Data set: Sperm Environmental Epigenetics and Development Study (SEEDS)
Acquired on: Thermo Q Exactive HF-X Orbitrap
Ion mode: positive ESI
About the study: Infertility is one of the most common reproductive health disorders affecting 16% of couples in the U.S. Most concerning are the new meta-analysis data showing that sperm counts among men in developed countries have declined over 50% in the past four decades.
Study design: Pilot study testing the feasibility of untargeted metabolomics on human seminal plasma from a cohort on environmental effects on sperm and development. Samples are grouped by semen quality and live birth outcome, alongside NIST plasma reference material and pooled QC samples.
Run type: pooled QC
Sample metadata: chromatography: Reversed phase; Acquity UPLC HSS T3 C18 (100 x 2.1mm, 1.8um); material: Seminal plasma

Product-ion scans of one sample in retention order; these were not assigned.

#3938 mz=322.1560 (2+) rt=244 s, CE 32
72.081 21
84.044 32
84.081 21
86.097 30
110.071 100
129.103 15
134.045 14
238.122 17
304.175 47
308.901 12

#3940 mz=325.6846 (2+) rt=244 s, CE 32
70.065 100
84.081 17
86.096 16
110.072 76
155.118 14
183.111 27
187.107 41
205.097 33
223.021 14
325.684 34

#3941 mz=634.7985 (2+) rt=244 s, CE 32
101.071 7
110.071 15
129.102 13
157.097 8
216.098 5
218.150 7
590.273 9
625.794 5
626.288 7
634.798 100

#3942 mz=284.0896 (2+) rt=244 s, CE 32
110.071 100
129.102 50
156.077 55
220.119 41
221.102 42
248.113 68
249.099 86
266.124 48
267.110 86
286.008 53

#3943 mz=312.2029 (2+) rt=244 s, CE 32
74.060 57
84.045 42
84.081 28
86.097 23
110.072 23
129.103 26
203.103 27
299.062 100
302.664 26
338.208 27

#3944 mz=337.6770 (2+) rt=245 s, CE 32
84.044 100
86.097 69
102.055 19
110.072 22
132.102 19
288.151 34
297.155 38
397.186 25
414.209 18
525.247 29

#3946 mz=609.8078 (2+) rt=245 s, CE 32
86.097 32
110.072 100
129.102 85
156.076 22
205.097 25
225.172 26
561.918 19
567.598 51
600.817 24
839.892 19

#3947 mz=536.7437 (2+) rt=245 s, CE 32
84.044 29
84.081 65
86.096 27
110.071 100
112.112 57
129.102 52
129.138 35
203.102 32
231.099 27
408.292 30

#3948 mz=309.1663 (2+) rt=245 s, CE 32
72.081 13
84.081 100
110.072 37
129.103 40
156.077 21
246.149 13
281.161 30
304.177 45
309.164 38
400.227 18

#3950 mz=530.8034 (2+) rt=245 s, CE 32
84.081 15
86.096 32
110.071 90
129.102 35
156.077 50
201.123 100
229.117 15
525.288 16
681.883 31
682.384 17

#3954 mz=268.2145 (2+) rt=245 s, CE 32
58.065 27
84.081 29
112.112 36
213.162 14
250.696 28
251.197 11
259.702 97
260.203 28
268.215 100
407.290 23

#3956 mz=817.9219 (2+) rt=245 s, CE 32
676.357 5
691.880 7
692.377 4
740.881 4
749.396 31
749.885 20
750.372 5
760.412 6
760.904 4
817.927 100

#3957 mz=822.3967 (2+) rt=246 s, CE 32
129.102 34
156.077 43
718.261 32
778.390 27
791.881 28
800.405 22
800.888 100
801.386 55
813.898 70
814.394 51

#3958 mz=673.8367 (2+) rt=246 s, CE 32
129.102 11
226.082 11
337.151 7
576.311 9
664.832 17
665.330 13
673.838 100
691.338 9
819.433 6
947.494 7

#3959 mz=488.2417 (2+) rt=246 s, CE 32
72.081 49
84.044 27
84.081 42
86.097 23
110.071 100
129.102 75
130.049 34
147.076 55
234.109 54
332.170 18

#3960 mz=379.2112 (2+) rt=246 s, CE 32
84.081 59
86.097 29
110.071 100
129.102 57
156.077 35
309.157 15
355.539 14
367.960 12
372.213 14
379.206 46

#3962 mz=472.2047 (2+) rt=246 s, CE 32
84.081 38
110.072 100
129.102 65
175.120 21
205.097 20
357.669 44
454.278 62
463.691 26
472.210 72
577.262 20

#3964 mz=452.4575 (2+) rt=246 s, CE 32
72.081 100
84.044 16
88.039 10
110.071 40
136.075 21
159.077 34
165.054 8
182.081 10
187.072 9
253.093 10

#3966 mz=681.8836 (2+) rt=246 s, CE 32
110.071 35
129.103 13
156.077 20
158.093 6
186.087 6
266.170 4
267.106 4
532.803 4
673.374 6
681.884 100

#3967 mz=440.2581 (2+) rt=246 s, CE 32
84.081 21
86.096 48
88.039 28
110.072 100
129.102 27
156.077 39
158.093 14
201.123 88
202.127 22
491.603 21

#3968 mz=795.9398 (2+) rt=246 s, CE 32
110.071 20
129.102 10
156.077 16
201.123 10
229.120 5
267.108 3
343.161 6
414.197 6
787.432 4
795.933 100

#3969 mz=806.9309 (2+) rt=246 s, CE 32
156.077 9
201.123 6
229.117 2
343.161 3
738.406 5
738.896 3
798.415 3
806.923 100
949.506 3
1086.594 3

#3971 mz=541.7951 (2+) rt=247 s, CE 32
75.044 25
84.045 30
84.081 38
105.067 26
110.072 100
126.055 34
129.103 58
144.065 29
156.077 36
825.428 24

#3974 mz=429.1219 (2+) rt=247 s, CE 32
70.065 2
84.081 2
86.096 2
110.072 3
129.103 4
201.123 2
393.100 2
411.111 4
429.121 100
529.312 2

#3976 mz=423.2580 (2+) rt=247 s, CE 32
70.065 41
74.060 12
84.081 47
110.071 12
129.102 67
147.113 12
203.103 23
204.135 16
275.171 17
423.259 100

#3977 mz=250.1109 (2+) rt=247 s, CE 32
69.070 31
86.096 92
88.039 100
110.071 99
188.094 22
253.093 52
269.160 25
308.100 44
332.099 25
333.082 24

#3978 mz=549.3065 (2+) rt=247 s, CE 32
84.081 18
86.097 5
110.071 16
129.102 36
156.077 8
201.124 8
203.103 12
529.310 6
534.260 8
549.306 100

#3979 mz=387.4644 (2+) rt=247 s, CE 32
55.594 35
70.029 35
84.081 52
86.096 36
110.072 100
129.102 66
130.065 40
381.168 37
409.673 39
522.747 45

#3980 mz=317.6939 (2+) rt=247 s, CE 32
60.081 19
84.081 28
85.028 76
86.096 28
97.064 26
115.075 68
145.050 17
241.107 100
286.181 24
317.694 66

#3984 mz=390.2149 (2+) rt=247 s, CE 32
84.081 52
86.096 31
110.071 100
129.102 53
156.077 40
193.097 25
211.107 28
303.181 14
443.580 12
449.243 12

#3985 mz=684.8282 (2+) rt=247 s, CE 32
563.280 6
576.316 6
581.271 9
595.267 12
641.312 9
675.830 7
676.315 9
676.798 11
677.285 7
684.827 100

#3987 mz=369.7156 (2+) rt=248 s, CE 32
84.081 39
86.096 97
109.101 23
110.072 100
129.102 34
147.117 20
156.077 32
161.133 33
449.246 32
454.921 32

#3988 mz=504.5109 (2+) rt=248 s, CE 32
84.081 34
86.097 36
110.072 100
126.055 50
129.102 42
138.055 36
144.066 39
186.076 37
201.124 92
710.899 31

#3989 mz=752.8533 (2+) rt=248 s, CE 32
129.103 8
187.144 37
592.282 4
601.267 5
645.788 41
646.286 17
646.798 4
752.858 100
1290.565 16
1291.567 5

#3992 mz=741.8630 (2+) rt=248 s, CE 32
110.071 11
129.102 13
157.097 7
187.144 41
215.139 7
590.277 7
634.797 100
635.298 42
741.866 61
1268.589 14

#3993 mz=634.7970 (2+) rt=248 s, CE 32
101.071 7
110.071 14
129.102 12
157.097 8
216.098 6
218.150 8
590.273 9
625.795 7
626.288 6
634.797 100

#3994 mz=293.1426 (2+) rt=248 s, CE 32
120.081 100
132.959 22
136.077 25
182.084 21
182.974 21
202.965 30
246.951 28
247.108 26
264.965 29
302.797 23

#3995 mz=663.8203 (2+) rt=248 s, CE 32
110.071 90
120.081 27
230.128 35
231.111 32
235.120 30
526.262 47
654.817 64
655.306 100
655.809 61
663.819 91

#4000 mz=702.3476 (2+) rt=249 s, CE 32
129.102 5
172.072 4
187.072 3
477.242 4
576.310 7
609.316 3
691.337 5
702.350 100
819.433 5
947.493 6

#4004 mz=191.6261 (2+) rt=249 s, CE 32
86.096 70
110.071 28
127.956 14
145.967 28
156.077 100
159.946 12
163.977 15
177.957 27
251.150 14
269.161 19

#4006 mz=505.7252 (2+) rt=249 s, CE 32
84.081 14
110.072 13
129.103 29
136.076 100
221.093 17
240.137 10
262.138 10
505.725 19
661.312 9
847.357 8

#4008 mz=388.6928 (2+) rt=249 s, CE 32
84.044 26
86.096 100
87.055 12
87.100 19
88.039 23
132.102 47
133.106 11
254.126 15
271.151 13
644.281 20

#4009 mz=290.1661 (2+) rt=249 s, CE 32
70.065 100
86.096 14
110.071 65
116.071 38
156.078 11
258.065 11
276.075 21
290.167 30
367.208 8
395.203 8

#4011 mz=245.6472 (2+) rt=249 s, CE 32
74.060 27
84.044 28
113.035 21
129.102 54
183.912 100
199.943 34
201.922 25
213.959 31
217.953 40
240.134 25

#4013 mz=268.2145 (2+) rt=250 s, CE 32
58.065 27
84.081 27
112.112 35
213.162 16
250.696 27
259.701 96
260.203 26
268.214 100
407.291 24
478.367 11

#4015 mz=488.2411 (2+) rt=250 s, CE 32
72.081 100
84.044 31
84.081 18
101.071 13
106.050 49
129.102 42
240.133 15
337.150 13
355.161 47
754.336 32

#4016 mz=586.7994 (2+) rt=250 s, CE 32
84.081 34
129.102 100
130.050 12
147.077 16
186.124 18
234.109 16
240.135 14
490.264 14
583.311 11
589.327 10

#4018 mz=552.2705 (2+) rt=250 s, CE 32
84.044 50
101.071 24
102.055 22
129.102 40
130.050 62
147.077 100
226.079 34
234.108 75
336.167 25
337.151 40

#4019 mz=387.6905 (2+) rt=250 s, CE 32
84.044 33
86.096 100
87.055 15
88.039 18
132.102 49
247.130 13
254.124 23
271.151 21
528.253 17
643.285 31

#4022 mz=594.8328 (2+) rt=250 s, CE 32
84.081 34
129.102 100
130.050 15
147.077 20
186.124 22
234.109 21
585.831 41
586.323 61
586.817 20
594.834 98

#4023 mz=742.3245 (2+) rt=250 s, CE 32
129.102 35
157.098 17
185.093 12
187.144 46
295.140 12
445.241 25
629.787 31
634.797 100
635.297 57
946.422 14

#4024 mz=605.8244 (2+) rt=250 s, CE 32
84.044 9
84.081 8
129.102 21
140.071 8
596.822 39
597.314 60
597.808 20
605.825 100
611.314 7
724.402 10

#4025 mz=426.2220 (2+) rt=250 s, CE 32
84.081 25
86.097 59
110.071 43
129.102 44
176.082 25
221.103 76
249.098 90
377.157 28
417.711 27
426.223 100

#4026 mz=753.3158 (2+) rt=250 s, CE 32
129.103 11
186.124 3
187.144 8
603.258 4
640.780 3
645.785 8
646.293 3
675.245 5
744.314 3
753.325 100

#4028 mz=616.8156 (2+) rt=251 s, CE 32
110.071 3
500.264 2
552.786 8
553.289 4
594.310 3
594.802 3
607.811 13
608.305 18
608.800 6
616.815 100

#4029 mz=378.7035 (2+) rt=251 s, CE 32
70.065 19
84.044 33
86.097 48
114.067 22
313.156 42
322.162 40
351.066 19
369.698 66
370.199 26
378.704 100

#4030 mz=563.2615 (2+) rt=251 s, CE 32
84.044 26
84.081 61
86.097 31
110.072 100
129.102 83
195.086 25
511.689 18
527.619 19
554.254 33
554.757 22

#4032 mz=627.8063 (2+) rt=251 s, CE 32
110.071 36
129.102 11
136.075 8
156.077 11
605.793 9
618.802 15
619.295 10
627.805 100
723.370 11
723.620 8

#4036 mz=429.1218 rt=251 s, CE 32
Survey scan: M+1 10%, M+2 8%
72.081 8
84.081 3
86.096 4
110.072 9
129.102 3
187.108 10
215.104 4
342.165 6
411.109 5
429.120 100

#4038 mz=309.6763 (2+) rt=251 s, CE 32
84.044 40
84.081 41
86.096 72
129.102 100
132.102 23
140.070 27
240.134 31
260.197 18
300.671 65
301.172 19

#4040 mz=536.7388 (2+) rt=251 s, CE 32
84.044 23
101.071 26
110.072 41
136.076 14
155.081 20
183.077 17
195.087 15
276.155 16
311.134 27
536.738 100

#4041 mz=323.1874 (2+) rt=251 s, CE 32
70.065 9
84.045 7
86.096 9
90.055 10
257.640 11
266.645 40
267.147 7
314.183 18
314.680 8
323.187 100

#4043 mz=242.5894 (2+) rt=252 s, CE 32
60.521 14
60.528 13
112.037 81
153.052 65
183.912 16
197.592 100
198.092 14
206.597 34
224.090 90
242.588 49

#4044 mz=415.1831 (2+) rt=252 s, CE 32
110.071 82
129.102 22
175.119 23
225.098 25
253.093 65
357.668 27
406.178 28
415.182 100
462.245 32
577.280 41

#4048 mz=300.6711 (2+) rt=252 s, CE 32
84.081 17
86.097 44
129.102 22
132.102 12
138.053 26
184.108 17
194.093 10
204.063 100
212.103 13
300.672 38

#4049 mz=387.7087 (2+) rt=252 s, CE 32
70.065 11
84.045 21
86.097 17
102.055 11
322.163 10
323.189 11
331.166 21
378.704 18
379.199 8
387.709 100

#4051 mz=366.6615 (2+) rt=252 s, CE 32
84.045 61
84.081 37
88.040 33
110.072 100
130.070 28
159.092 31
201.124 34
251.151 35
276.107 31
360.835 25

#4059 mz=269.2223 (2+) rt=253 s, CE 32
58.065 21
84.081 23
112.112 27
214.170 9
251.704 26
252.205 8
260.710 84
261.211 23
269.222 100
409.309 18

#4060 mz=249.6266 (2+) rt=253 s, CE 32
110.071 63
132.081 68
144.081 71
159.092 55
170.060 77
189.600 100
203.597 27
213.098 36
235.119 26
241.113 81

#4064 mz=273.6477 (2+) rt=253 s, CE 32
70.065 18
84.044 100
86.096 67
112.087 18
232.635 14
255.637 21
286.151 16
288.203 24
397.183 48
399.235 17

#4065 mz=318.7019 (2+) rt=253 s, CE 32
84.081 37
85.028 32
110.072 15
115.076 29
241.107 36
264.184 13
287.186 30
287.687 10
309.695 11
318.702 100

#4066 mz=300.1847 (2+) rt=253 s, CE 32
70.065 10
86.097 28
166.115 13
204.064 15
222.658 15
243.643 56
244.143 13
282.053 10
300.185 100
302.060 8

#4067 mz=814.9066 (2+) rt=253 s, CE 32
129.102 8
216.098 4
261.156 5
295.141 4
313.151 4
758.368 7
758.856 4
805.892 6
806.393 8
814.899 100

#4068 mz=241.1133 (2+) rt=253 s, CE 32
110.072 62
144.081 97
170.060 77
183.913 30
189.600 100
190.101 22
213.099 18
227.022 32
229.002 28
235.119 48

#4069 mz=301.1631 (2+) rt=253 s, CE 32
84.081 9
86.097 20
129.102 11
132.102 6
138.053 26
184.109 7
204.063 100
212.104 6
244.144 9
283.051 6

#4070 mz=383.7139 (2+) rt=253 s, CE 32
84.081 15
86.097 33
87.055 15
110.072 20
129.103 22
136.087 33
164.082 26
292.138 17
375.198 15
383.715 100

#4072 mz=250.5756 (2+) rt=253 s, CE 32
110.071 64
132.081 48
144.081 48
159.092 43
170.060 59
171.064 42
190.102 100
204.100 35
205.578 60
241.614 92

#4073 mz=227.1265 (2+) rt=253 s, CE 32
60.045 62
110.072 56
116.071 28
166.060 25
173.128 18
183.912 30
228.999 100
234.123 20
235.120 18
251.150 67

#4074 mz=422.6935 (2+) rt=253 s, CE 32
70.065 34
72.081 13
84.045 16
84.081 20
86.097 100
110.071 18
129.103 22
422.697 10
501.242 8
731.296 11

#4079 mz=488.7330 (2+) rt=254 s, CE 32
70.065 26
72.081 100
84.045 38
84.081 46
106.050 53
110.072 34
129.102 77
147.076 27
217.081 26
355.163 29

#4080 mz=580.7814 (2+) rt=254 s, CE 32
84.045 34
129.102 33
130.050 64
141.066 29
147.077 100
159.077 34
187.072 34
217.082 26
234.109 90
927.454 32

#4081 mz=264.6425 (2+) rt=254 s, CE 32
70.065 22
84.044 100
86.097 62
112.087 19
132.102 11
232.635 13
286.151 18
288.203 20
397.182 37
399.235 18

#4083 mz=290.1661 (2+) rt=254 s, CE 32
70.065 100
86.096 14
110.071 64
116.071 38
156.077 12
202.107 6
218.637 6
290.167 23
367.207 8
395.207 8

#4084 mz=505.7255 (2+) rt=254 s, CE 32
70.065 31
84.044 10
84.081 17
101.071 10
110.072 13
129.102 37
136.076 100
221.093 13
262.140 11
505.725 19

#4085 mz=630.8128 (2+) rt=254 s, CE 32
129.102 15
175.119 12
355.157 10
489.278 14
508.777 15
604.306 10
621.808 32
622.300 17
630.813 100
732.394 10

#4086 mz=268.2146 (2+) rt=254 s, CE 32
58.065 49
84.081 46
112.112 71
250.695 32
251.704 25
259.702 100
260.206 34
260.708 100
268.214 95
409.310 27

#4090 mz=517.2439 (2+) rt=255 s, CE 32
72.081 98
84.044 34
84.081 25
102.055 39
106.050 60
129.102 55
141.066 78
159.077 100
187.072 64
450.725 41

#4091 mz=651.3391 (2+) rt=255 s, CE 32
110.072 67
129.102 4
209.104 4
320.171 6
338.182 11
551.282 5
651.339 100
964.510 26
965.485 10
1122.889 5

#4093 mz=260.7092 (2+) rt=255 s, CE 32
58.065 7
84.081 18
112.112 28
214.169 9
223.176 9
227.939 8
251.704 31
252.207 8
260.709 100
409.307 15

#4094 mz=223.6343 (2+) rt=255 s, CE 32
56.257 4
191.003 5
206.988 4
207.033 89
208.033 19
209.012 32
210.014 5
226.044 100
227.022 41
228.021 9

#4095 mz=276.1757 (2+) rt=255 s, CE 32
232.110 100
233.113 4

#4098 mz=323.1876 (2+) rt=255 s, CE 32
70.065 36
86.097 22
116.071 40
129.102 46
218.871 26
258.861 19
266.647 39
308.900 16
314.186 21
323.190 100

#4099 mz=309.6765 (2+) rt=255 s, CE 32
84.044 33
84.081 47
86.097 61
102.054 21
129.083 22
129.102 100
218.869 43
240.132 20
300.672 39
301.170 19

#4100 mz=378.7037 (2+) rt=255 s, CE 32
84.044 16
86.096 14
102.055 10
166.098 15
249.661 10
313.156 42
313.657 12
369.698 100
370.199 35
378.702 23

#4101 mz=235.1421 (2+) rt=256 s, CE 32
55.055 8
72.081 87
110.071 31
130.979 12
156.077 100
157.081 6
187.144 15
207.032 12
269.163 5
370.209 12

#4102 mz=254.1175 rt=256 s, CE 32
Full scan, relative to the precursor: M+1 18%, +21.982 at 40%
60.045 1
120.081 1
121.084 1
149.115 1
166.087 1
167.089 1
208.116 1
212.070 1
213.079 1
254.117 100

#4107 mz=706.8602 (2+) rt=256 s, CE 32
110.071 12
129.103 5
141.102 4
169.097 4
186.124 21
214.118 8
321.175 4
697.860 5
698.341 7
706.861 100

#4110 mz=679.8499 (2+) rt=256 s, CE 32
110.071 66
150.067 4
367.211 10
395.202 11
416.261 4
551.283 4
671.338 4
679.851 100
964.499 31
965.491 10

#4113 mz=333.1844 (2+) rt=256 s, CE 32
70.066 44
84.045 30
84.081 29
86.096 70
110.071 100
120.081 64
129.102 45
136.077 37
231.113 28
327.906 15

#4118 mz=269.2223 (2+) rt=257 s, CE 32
58.065 20
84.081 22
112.112 24
136.076 16
251.703 26
260.214 9
260.709 86
261.211 23
269.222 100
409.307 23
